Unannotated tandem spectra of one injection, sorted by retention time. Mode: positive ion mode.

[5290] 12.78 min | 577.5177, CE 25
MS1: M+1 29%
97.4835 83
115.6479 49
161.6611 41
561.1908 48
564.2440 47
577.5170 999

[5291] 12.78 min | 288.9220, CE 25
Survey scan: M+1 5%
90.9773 999
97.4825 44
121.5893 29
220.9347 345

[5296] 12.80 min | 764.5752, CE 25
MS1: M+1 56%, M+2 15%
85.1024 15
102.1283 999
184.0734 31
397.2414 19
412.1164 19
487.3335 17

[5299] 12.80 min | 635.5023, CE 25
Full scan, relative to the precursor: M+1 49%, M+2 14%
75.0036 813
97.0145 863
125.8402 763
438.1158 878
555.6328 999

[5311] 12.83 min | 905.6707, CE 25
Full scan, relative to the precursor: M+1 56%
86.0972 272
93.0757 76
146.9818 154
184.0736 73
242.8940 37
415.2533 38
451.8400 37
568.1531 45
614.6202 53
654.6168 966
778.4764 66
778.6088 999
837.6829 860
839.5165 44

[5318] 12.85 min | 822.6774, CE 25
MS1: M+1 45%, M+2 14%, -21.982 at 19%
86.0972 34
125.0002 20
146.9821 9
184.0735 765
474.1862 8
822.6790 999

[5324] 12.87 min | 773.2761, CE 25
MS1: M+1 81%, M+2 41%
167.0555 383
184.0735 999
185.0781 122
225.0441 476
226.0436 175
239.0953 903
240.0956 264
295.1034 268
296.1039 177
299.0613 429
300.0611 123
369.1208 130
370.1220 135
580.2908 345

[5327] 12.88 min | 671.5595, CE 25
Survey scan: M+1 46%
280.1608 45
298.9462 48
671.5524 999

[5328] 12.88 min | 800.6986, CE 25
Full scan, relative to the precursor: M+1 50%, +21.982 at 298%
81.0706 29
95.0855 30
164.0117 27
184.0736 474
266.2841 92
284.2958 269
302.3054 59
354.3736 109
506.3929 34
602.6226 52
620.6349 999
638.6456 202

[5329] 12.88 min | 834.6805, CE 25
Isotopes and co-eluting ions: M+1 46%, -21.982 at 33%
167.0559 25
184.0736 24
225.0432 17
239.0956 23
241.0931 19
285.0122 17
299.0635 45
300.0640 23
301.0602 21
355.0714 60
356.0717 28
357.0692 50
747.4906 17
834.6799 999

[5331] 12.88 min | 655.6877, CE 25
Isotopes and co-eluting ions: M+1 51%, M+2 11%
91.0552 56
204.1051 34
296.3307 369
355.4349 37
360.3628 320
386.3780 999
449.7237 42
479.0321 40
655.6879 799

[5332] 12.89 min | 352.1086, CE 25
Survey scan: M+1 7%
91.9933 54
102.1283 999
203.8044 58
220.0247 60
230.0184 62

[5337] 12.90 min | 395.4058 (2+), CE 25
97.4798 49
97.4856 28
123.0925 29
183.5285 22
251.1850 23
337.8497 110
338.0776 23
358.3634 32
386.8919 912
387.3930 283
395.4056 999
522.6015 45
715.7162 33
732.7444 44

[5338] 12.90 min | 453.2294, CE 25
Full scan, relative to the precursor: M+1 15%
102.1283 999
127.8798 23
162.0807 24
391.1629 27
442.0991 24

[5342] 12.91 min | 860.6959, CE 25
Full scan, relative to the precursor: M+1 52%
184.0738 19
215.1604 5
215.1779 11
860.6951 999

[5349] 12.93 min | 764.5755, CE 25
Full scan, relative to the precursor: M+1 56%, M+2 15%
76.0660 13
83.0661 13
102.1283 999
179.1878 13
184.0732 20
534.5697 14

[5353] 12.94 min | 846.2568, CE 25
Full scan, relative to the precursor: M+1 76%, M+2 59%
86.0970 58
91.0580 61
167.0553 43
184.0735 999
185.0771 185
221.0855 47
225.0435 71
239.0946 107
299.0613 146
313.0773 73
355.0698 145
359.0272 86
369.0851 151
661.6054 51

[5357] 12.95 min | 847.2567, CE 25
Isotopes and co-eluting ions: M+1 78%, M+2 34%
91.0582 90
167.0554 87
184.0735 999
185.0771 195
239.0935 96
299.0282 77
299.0620 157
314.0779 105
355.0687 165
359.0280 112
369.0858 160
370.0880 109
580.2408 105
580.3163 82

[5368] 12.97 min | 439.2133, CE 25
88.1128 402
91.5287 79
92.3328 74
97.4826 129
102.1282 999
151.2573 72

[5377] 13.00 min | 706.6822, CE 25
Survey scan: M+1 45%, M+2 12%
84.0960 115
104.8634 122
184.0737 999
282.7186 142
338.0134 124
422.3318 172
466.3738 150
496.9930 139
550.5795 136
600.0611 147

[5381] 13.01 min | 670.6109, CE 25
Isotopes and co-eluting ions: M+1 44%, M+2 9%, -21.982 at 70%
167.6565 11
670.6114 999

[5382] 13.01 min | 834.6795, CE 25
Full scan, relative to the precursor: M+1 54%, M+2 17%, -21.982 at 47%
834.3511 7
834.4179 6
834.6801 999
835.0103 7

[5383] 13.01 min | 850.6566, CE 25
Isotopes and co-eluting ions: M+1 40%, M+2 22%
120.9666 68
164.0084 171
184.0735 56
441.2397 10
496.4762 9
608.4852 9
687.6324 38
709.6091 113
807.5856 43
850.6522 999

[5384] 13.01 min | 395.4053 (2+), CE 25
75.0922 19
87.5300 18
97.4780 29
97.4848 59
123.0927 17
337.8505 100
338.3487 31
372.8775 27
386.8923 899
387.3942 233
395.4055 999
522.5974 41
715.7234 19
732.7438 51

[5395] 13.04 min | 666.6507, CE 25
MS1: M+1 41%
144.1022 34
211.7902 22
236.2376 67
252.2679 108
264.2687 999
264.2972 34
282.2789 132
321.7842 24
388.1719 27
443.9434 26
551.5007 26
586.5908 49
604.6033 321

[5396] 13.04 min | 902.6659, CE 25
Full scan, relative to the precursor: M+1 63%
83.0863 13
165.0015 48
184.0732 13
230.2087 11
292.0286 12
411.3137 17
802.9987 12
834.6794 999
856.6475 59

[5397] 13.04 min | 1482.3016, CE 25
229.9818 14
231.1243 11
453.0998 11
625.4987 10
834.6798 999
834.8226 13
835.6835 18
860.6884 25

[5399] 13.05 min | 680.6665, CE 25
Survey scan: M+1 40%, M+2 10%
128.1344 264
140.1183 390
148.1066 225
234.2968 243
325.9002 234
566.6434 999
656.3140 236
662.7089 697
672.4889 270

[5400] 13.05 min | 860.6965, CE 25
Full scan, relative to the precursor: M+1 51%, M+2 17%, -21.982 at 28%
92.0265 13
184.0728 90
185.0512 14
357.9751 14
860.6897 999

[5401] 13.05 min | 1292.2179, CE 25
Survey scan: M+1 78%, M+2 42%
301.7878 43
644.5974 519
670.5096 79
670.6120 999
752.0085 48
808.5640 48
808.7638 44

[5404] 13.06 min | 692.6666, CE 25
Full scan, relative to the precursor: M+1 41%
79.0667 192
96.1014 179
96.1240 196
118.8667 183
184.0731 374
264.2675 999
280.2619 224
630.6130 279

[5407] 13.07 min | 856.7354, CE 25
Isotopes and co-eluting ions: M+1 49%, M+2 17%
104.9928 16
135.0037 15
176.8380 17
184.0738 88
252.2684 87
264.2686 999
282.2788 72
338.2904 16
602.6158 21
614.6260 112
632.6333 243
747.9848 16
794.6874 226

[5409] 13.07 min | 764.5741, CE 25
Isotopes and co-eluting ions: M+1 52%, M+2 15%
95.8641 13
102.1282 999
163.9301 13
184.0735 23
379.3701 15
663.4612 17

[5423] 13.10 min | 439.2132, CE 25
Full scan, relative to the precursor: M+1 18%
75.0755 80
88.1128 476
102.1282 999
230.2878 78

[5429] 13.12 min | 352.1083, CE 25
102.1282 999
117.8665 26
118.9351 24
244.9774 28

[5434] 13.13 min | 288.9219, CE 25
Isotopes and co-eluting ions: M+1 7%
90.9772 999
97.4810 90
160.9983 38
220.9346 338

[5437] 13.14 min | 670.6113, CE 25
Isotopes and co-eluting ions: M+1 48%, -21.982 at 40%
670.3771 7
670.6111 999
670.8490 7

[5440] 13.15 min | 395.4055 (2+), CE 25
97.4833 65
123.0922 25
193.1458 19
194.1296 23
237.0798 17
337.8499 100
338.3507 19
358.3615 22
386.8919 941
387.3932 217
395.4054 999
522.5982 43
715.7142 22
732.7411 43

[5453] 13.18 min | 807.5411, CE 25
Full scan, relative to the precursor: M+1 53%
107.0521 23
173.8387 29
229.8549 39
251.0871 26
440.1926 31
499.0042 30
807.5412 999

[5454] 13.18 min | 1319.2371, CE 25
95.8830 66
111.1064 75
604.2456 78
670.6120 999
671.6157 871
805.4579 91
1218.3174 96

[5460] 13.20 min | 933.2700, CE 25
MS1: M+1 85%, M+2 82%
108.8973 768
108.9092 713
124.8902 789
185.1471 818
354.0950 956
498.4264 876
871.9977 999

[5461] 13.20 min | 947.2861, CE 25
184.0736 999
299.6798 401
303.9356 408
516.5494 375
737.8619 433
804.8036 472

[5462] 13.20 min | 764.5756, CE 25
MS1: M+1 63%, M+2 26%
98.0520 18
102.1282 999
177.0736 22
352.0757 19
377.9766 16

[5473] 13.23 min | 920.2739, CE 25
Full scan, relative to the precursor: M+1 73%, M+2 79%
99.1257 87
107.1097 61
128.9022 67
184.0735 999
200.0358 71
227.1839 64
239.0953 152
355.0706 170
359.0284 117
502.4395 76
636.4247 88
833.5938 84

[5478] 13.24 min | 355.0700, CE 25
91.0579 999
99.0292 139
109.1018 147
114.0735 156
154.0586 119
285.0088 787
355.0697 808

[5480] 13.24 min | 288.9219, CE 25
90.9772 999
97.4833 90
97.6833 43
121.8122 34
220.9348 439
251.9632 40
285.6051 38

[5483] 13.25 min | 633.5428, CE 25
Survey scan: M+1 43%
146.1420 52
264.2690 72
265.2666 48
459.5609 47
469.9499 52
491.0485 51
633.5417 999

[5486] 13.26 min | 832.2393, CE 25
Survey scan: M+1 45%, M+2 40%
99.9627 137
167.0552 294
184.0735 347
221.0840 147
225.0430 241
239.0951 602
285.0100 227
285.0905 131
299.0619 804
355.0702 999
359.0289 380
415.0360 236
494.2603 138
623.4705 140

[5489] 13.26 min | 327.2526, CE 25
81.0708 336
83.0863 389
95.0861 409
109.1017 384
127.1118 454
133.0865 397
207.2100 247
327.2521 999

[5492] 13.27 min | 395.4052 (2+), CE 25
97.4848 22
123.0925 23
207.1583 24
337.8497 83
358.3647 44
386.8921 999
387.3933 301
395.4057 907
425.9521 19
522.5973 31
541.5552 17
715.7214 25
732.7391 39
755.9606 21

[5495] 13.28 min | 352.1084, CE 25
90.9775 28
102.1283 999
120.0217 26
126.1004 27
216.9119 30
267.2371 27
274.9789 29

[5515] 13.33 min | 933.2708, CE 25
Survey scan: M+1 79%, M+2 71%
168.1178 850
198.8965 926
239.2615 783
555.8878 999
656.3154 953

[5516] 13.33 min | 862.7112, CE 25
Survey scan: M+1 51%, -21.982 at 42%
95.8503 13
95.8572 55
97.4818 14
184.0740 17
862.7105 999

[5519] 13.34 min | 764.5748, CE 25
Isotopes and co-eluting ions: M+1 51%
97.4786 39
97.4855 57
102.1282 999
116.7329 15
167.0887 16
378.1262 24

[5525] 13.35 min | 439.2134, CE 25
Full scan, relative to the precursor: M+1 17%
88.1126 314
89.0603 60
102.1283 999
247.2229 48

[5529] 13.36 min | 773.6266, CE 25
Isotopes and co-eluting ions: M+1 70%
85.9541 23
85.9589 56
184.0734 90
195.1003 80
225.1836 19
351.7837 19
489.3566 75
517.3879 67
630.6655 19
733.7155 23
773.6266 999

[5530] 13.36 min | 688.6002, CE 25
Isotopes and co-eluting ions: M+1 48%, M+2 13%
89.0603 999
96.9337 596
202.8427 730
523.1072 687
688.5980 576

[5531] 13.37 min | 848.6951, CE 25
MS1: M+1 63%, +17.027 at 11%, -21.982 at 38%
184.0736 85
485.3356 11
497.8116 11
848.6954 999

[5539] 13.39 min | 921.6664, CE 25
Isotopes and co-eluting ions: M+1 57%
97.0603 64
180.9785 201
184.0735 488
223.0909 86
240.8220 75
463.3020 128
505.7906 78
515.3405 72
575.3763 101
612.9424 92
836.6932 999
885.0442 104

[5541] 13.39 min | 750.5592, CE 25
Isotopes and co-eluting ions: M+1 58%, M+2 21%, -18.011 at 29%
88.1127 999
135.0268 35
184.0735 58
204.0498 29
285.8425 32
438.8810 35
476.7474 40

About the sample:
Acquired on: Thermo Q Exactive Orbitrap
Method: positive ion mode
Run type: pooled QC
Sample: material: Renal cancer cells (RCC4); sample source: Renal cancer cells (RCC4) Factor Value[Ion; chromatography: Reversed phase; ACQUITY UPLC CSH C18 (150 x 2.1mm,1.7um)
Project: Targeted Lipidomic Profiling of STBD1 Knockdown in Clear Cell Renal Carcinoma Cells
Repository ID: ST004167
